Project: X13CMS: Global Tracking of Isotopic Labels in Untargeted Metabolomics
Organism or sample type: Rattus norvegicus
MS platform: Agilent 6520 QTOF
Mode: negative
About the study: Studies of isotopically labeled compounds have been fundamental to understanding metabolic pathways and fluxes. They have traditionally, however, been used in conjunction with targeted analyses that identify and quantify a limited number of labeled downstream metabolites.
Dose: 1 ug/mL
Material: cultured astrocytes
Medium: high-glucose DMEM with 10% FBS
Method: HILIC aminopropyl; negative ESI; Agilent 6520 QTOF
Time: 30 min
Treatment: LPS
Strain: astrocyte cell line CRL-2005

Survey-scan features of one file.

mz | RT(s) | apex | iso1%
804.825 | 1183 | 2.3e3 | -
831.894 | 1183 | 2.3e3 | -
119.035 | 1184 | 5.9e3 | -
542.896 | 1184 | 3.3e3 | -
933.492 | 1184 | 2.6e3 | 82
404.935 | 1184 | 2.3e3 | -
368.026 | 1184 | 2.3e3 | -
402.938 | 1185 | 6.0e3 | -
626.926 | 1185 | 2.6e3 | -
451.023 | 1186 | 4.0e3 | -
699.657 | 1186 | 2.6e3 | -
903.526 | 1186 | 2.5e3 | -
959.558 | 1186 | 2.3e3 | -
811.724 | 1186 | 2.3e3 | -
369.021 | 1187 | 5.6e3 | -
628.939 | 1187 | 3.0e3 | -
752.765 | 1187 | 2.6e3 | -
1017.530 | 1187 | 2.4e3 | -
686.895 | 1187 | 2.3e3 | -
460.895 | 1188 | 4.1e3 | -
559.117 | 1188 | 3.2e3 | -
775.855 | 1188 | 2.2e3 | -
458.889 | 1189 | 3.3e3 | -
1072.559 | 1189 | 2.8e3 | -
675.027 | 1189 | 2.4e3 | -
595.028 | 1189 | 2.3e3 | -
894.720 | 1190 | 3.8e3 | -
776.825 | 1190 | 3.5e3 | -
900.672 | 1190 | 3.3e3 | -
839.720 | 1190 | 3.1e3 | -
865.786 | 1190 | 2.8e3 | -
156.965 | 1190 | 2.4e3 | -
726.807 | 1190 | 2.3e3 | -
756.675 | 1190 | 2.3e3 | -
535.073 | 1190 | 4.9e3 | -
593.028 | 1190 | 3.3e3 | -
749.805 | 1190 | 2.6e3 | -
307.007 | 1190 | 2.4e3 | -
424.981 | 1191 | 9.0e3 | -
775.870 | 1191 | 3.0e3 | -
109.040 | 1191 | 2.7e3 | -
206.019 | 1192 | 3.9e3 | -
617.074 | 1192 | 2.9e3 | -
845.553 | 1192 | 2.4e3 | -
841.678 | 1192 | 2.3e3 | -
808.770 | 1193 | 2.8e3 | -
650.981 | 1193 | 2.7e3 | -
1007.783 | 1193 | 2.4e3 | -
919.835 | 1193 | 2.4e3 | -
228.066 | 1194 | 7.1e3 | -
950.812 | 1194 | 5.2e3 | -
889.864 | 1194 | 3.5e3 | -
886.869 | 1194 | 3.2e3 | -
776.937 | 1194 | 2.9e3 | -
952.747 | 1194 | 2.7e3 | -
667.765 | 1194 | 2.6e3 | -
783.716 | 1194 | 2.4e3 | -
204.022 | 1195 | 1.0e4 | -
453.071 | 1195 | 6.8e3 | -
655.032 | 1195 | 4.2e3 | -
892.834 | 1195 | 4.0e3 | -
568.977 | 1195 | 3.6e3 | -
747.880 | 1195 | 3.5e3 | -
1010.765 | 1195 | 2.6e3 | -
637.796 | 1195 | 2.4e3 | -
722.811 | 1196 | 1.0e4 | -
395.113 | 1196 | 7.1e3 | -
774.939 | 1196 | 5.5e3 | -
714.990 | 1196 | 5.4e3 | -
477.115 | 1196 | 5.0e3 | -
513.025 | 1196 | 3.5e3 | -
167.044 | 1196 | 3.2e3 | -
864.793 | 1196 | 3.2e3 | -
810.743 | 1196 | 2.9e3 | -
695.771 | 1196 | 2.3e3 | -
868.703 | 1196 | 2.2e3 | -
832.902 | 1197 | 7.5e3 | -
287.019 | 1197 | 6.9e3 | -
511.026 | 1197 | 5.0e3 | -
666.847 | 1197 | 4.8e3 | -
1008.772 | 1197 | 4.7e3 | -
712.989 | 1197 | 4.7e3 | -
779.778 | 1197 | 4.5e3 | -
746.875 | 1197 | 4.0e3 | -
718.890 | 1197 | 3.6e3 | -
1114.872 | 1197 | 3.0e3 | -
1174.829 | 1197 | 2.6e3 | -
944.860 | 1197 | 2.5e3 | -
455.068 | 1197 | 2.4e3 | -
664.853 | 1198 | 1.1e4 | -
830.906 | 1198 | 8.7e3 | -
948.821 | 1198 | 7.7e3 | 39
660.858 | 1198 | 6.3e3 | -
291.129 | 1198 | 5.6e3 | -
490.979 | 1198 | 4.8e3 | -
597.075 | 1198 | 4.2e3 | -
828.909 | 1198 | 4.0e3 | 55
777.852 | 1198 | 3.6e3 | -
998.955 | 1198 | 3.6e3 | -
1116.871 | 1198 | 3.3e3 | -
